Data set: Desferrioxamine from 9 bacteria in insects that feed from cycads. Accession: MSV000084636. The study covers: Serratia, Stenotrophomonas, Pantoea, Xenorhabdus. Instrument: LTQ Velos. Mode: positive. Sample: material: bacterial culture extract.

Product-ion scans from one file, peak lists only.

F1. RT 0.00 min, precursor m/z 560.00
#m/z, Intensity
198.9677, 41
215.0227, 34
216.9992, 1000
230.9851, 40
330.1252, 156
344.0958, 169
395.1217, 115
413.1171, 185
441.0979, 32
542.0439, 215

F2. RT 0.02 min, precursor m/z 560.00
#m/z, Intensity
198.9677, 41
215.0228, 34
216.9992, 1000
230.9850, 40
330.1252, 156
344.0958, 169
395.1217, 115
413.1172, 185
441.0979, 32
542.0439, 215

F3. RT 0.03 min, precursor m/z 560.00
#m/z, Intensity
198.9677, 41
215.0226, 34
216.9992, 1000
230.9850, 40
330.1251, 156
344.0958, 169
395.1216, 116
413.1171, 186
441.0978, 32
542.0438, 215

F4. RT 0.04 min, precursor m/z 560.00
#m/z, Intensity
198.9679, 41
215.0226, 34
216.9991, 1000
230.9850, 40
330.1140, 152
344.0958, 169
395.1216, 116
413.1169, 186
441.0972, 32
542.0438, 216

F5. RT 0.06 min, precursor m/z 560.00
#m/z, Intensity
198.9679, 41
215.0225, 35
216.9991, 1000
230.9850, 40
330.1140, 152
344.0958, 170
395.1215, 116
413.1167, 187
441.0971, 32
542.0438, 216

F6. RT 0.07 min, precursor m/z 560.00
#m/z, Intensity
198.9679, 41
215.0226, 35
216.9991, 1000
230.9850, 40
330.1140, 152
344.0970, 170
395.1216, 117
413.1167, 188
441.0971, 32
542.0437, 217

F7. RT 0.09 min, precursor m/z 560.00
#m/z, Intensity
198.9663, 42
215.0217, 35
216.9987, 1000
230.9851, 40
330.1135, 152
344.0970, 170
362.1136, 30
395.1246, 119
413.1155, 192
441.0968, 32
542.0432, 220

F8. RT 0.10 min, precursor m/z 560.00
#m/z, Intensity
198.9654, 42
215.0204, 36
216.9981, 1000
230.9852, 40
330.1237, 156
344.0963, 170
362.1129, 31
395.1231, 121
413.1144, 195
441.0951, 32
542.0423, 222

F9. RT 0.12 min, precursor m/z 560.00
#m/z, Intensity
198.9653, 42
215.0198, 36
216.9971, 1000
230.9841, 40
330.1225, 156
344.0939, 169
362.1093, 31
385.1340, 30
395.1218, 124
413.1128, 198
441.0941, 32
542.0415, 224

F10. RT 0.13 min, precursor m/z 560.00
#m/z, Intensity
198.9671, 42
215.0193, 37
216.9966, 1000
230.9846, 40
330.1223, 156
344.0949, 169
362.1079, 32
385.1346, 31
395.1209, 125
413.1127, 202
441.0940, 32
542.0414, 227

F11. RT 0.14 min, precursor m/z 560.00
#m/z, Intensity
198.9670, 43
215.0189, 38
216.9960, 1000
230.9846, 40
330.1223, 157
344.0948, 170
362.1077, 33
385.1346, 31
395.1201, 129
413.1128, 208
441.0937, 32
542.0411, 230

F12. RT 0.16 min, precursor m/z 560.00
#m/z, Intensity
198.9676, 43
215.0192, 38
216.9965, 1000
230.9852, 40
330.1227, 156
344.0956, 171
362.1078, 33
385.1357, 32
395.1210, 131
413.1131, 212
441.0928, 32
542.0422, 232

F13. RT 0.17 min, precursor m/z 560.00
#m/z, Intensity
198.9673, 43
215.0172, 39
216.9942, 1000
230.9834, 40
330.1209, 156
344.0932, 172
362.1033, 34
377.0914, 30
385.1346, 33
395.1181, 133
413.1113, 216
441.0903, 32
542.0404, 234

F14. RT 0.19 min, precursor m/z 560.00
#m/z, Intensity
198.9675, 43
215.0168, 39
216.9931, 1000
230.9839, 39
330.1244, 157
344.0934, 172
362.0762, 33
385.1354, 33
395.1173, 134
413.1105, 216
441.0894, 32
542.0406, 235

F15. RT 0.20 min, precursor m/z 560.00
#m/z, Intensity
198.9674, 43
215.0172, 39
216.9934, 1000
230.9839, 39
330.1249, 157
344.0938, 172
362.1061, 35
377.0926, 30
385.1370, 33
395.1182, 136
413.1113, 219
441.0902, 32
542.0413, 237

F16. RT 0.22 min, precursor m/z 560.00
#m/z, Intensity
198.9683, 43
215.0156, 40
216.9917, 1000
230.9830, 39
330.1244, 157
344.0939, 173
362.1052, 35
377.1110, 32
385.1376, 33
395.1185, 136
413.1101, 221
441.0876, 32
542.0409, 239

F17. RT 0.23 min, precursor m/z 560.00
#m/z, Intensity
198.9686, 43
215.0155, 40
216.9915, 1000
230.9838, 39
330.1216, 156
344.0940, 173
362.0758, 34
377.0911, 30
385.1375, 34
395.1187, 138
413.1101, 225
441.0878, 32
542.0416, 242

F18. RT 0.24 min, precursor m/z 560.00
#m/z, Intensity
187.0131, 30
198.9697, 43
215.0160, 40
216.9919, 1000
230.9835, 39
330.1225, 156
344.0945, 174
362.1076, 37
377.1129, 32
385.1389, 34
395.1198, 140
413.1095, 229
441.0876, 32
542.0412, 246

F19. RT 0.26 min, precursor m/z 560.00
#m/z, Intensity
187.0107, 31
198.9688, 43
215.0141, 41
216.9913, 1000
230.9831, 39
330.1215, 155
344.0939, 174
362.1058, 37
377.1117, 32
385.1378, 34
395.1190, 141
413.1092, 230
441.0874, 32
542.0409, 247

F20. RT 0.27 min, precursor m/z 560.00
#m/z, Intensity
187.0098, 31
198.9680, 44
215.0134, 41
216.9915, 1000
230.9832, 39
330.1257, 156
344.0935, 175
362.1054, 37
377.1111, 33
385.1382, 35
395.1191, 142
413.1085, 233
441.0872, 32
542.0405, 248

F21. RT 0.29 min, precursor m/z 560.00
#m/z, Intensity
187.0091, 30
198.9674, 43
215.0132, 41
216.9901, 1000
230.9824, 39
330.1203, 155
344.0928, 175
362.1042, 37
377.1083, 32
385.1365, 34
395.1188, 140
413.1070, 231
441.0839, 32
542.0391, 248

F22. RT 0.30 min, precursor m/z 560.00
#m/z, Intensity
187.0088, 30
198.9678, 43
215.0110, 41
216.9894, 1000
230.9825, 39
330.1199, 155
344.0929, 175
362.1069, 37
377.1082, 33
385.1364, 34
395.1185, 141
413.1068, 232
441.0834, 32
542.0385, 248

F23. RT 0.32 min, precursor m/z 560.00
#m/z, Intensity
187.0093, 30
198.9676, 43
215.0103, 40
216.9882, 1000
230.9835, 39
330.1201, 155
344.0926, 175
362.1049, 37
377.1077, 33
385.1362, 34
395.1177, 140
413.1068, 232
441.0853, 32
542.0376, 249
